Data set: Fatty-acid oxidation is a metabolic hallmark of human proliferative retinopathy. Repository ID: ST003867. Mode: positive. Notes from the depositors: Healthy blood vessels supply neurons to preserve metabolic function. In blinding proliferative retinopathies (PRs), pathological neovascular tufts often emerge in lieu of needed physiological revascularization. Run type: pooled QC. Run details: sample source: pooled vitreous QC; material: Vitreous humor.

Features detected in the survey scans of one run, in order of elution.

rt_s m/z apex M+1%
133 344.208 2.3e5 -
134 589.230 2.2e5 -
134 576.334 1.1e5 -
136 153.058 8.1e4 -
137 384.078 5.7e5 12
138 536.167 1.6e5 -
139 369.353 1.2e6 26
139 85.076 1.3e6 -
139 74.060 7.8e5 -
139 81.045 4.7e5 -
139 99.055 1.8e5 -
139 101.071 1.5e5 -
139 125.084 1.3e5 -
140 453.169 2.7e5 -
140 113.071 2.2e5 -
140 292.140 8.7e4 -
140 123.081 3.8e5 -
140 264.145 2.5e5 17
141 139.076 1.5e5 -
141 247.118 1.1e5 -
141 122.072 1.5e5 -
141 149.083 8.9e4 -
141 136.087 8.1e4 -
142 321.132 3.9e5 -
142 163.098 1.1e5 -
143 123.081 3.8e5 -
143 214.086 8.2e4 -
144 214.095 9.5e4 -
144 437.195 1.7e5 30
144 140.082 1.5e5 -
144 112.087 1.4e5 -
144 531.409 1.0e5 -
144 126.103 8.9e4 -
144 120.045 8.8e4 -
144 151.098 8.6e4 -
145 158.154 9.1e5 9
145 111.020 1.8e5 -
145 170.097 1.3e5 -
145 569.231 1.3e5 40
145 214.085 9.0e4 -
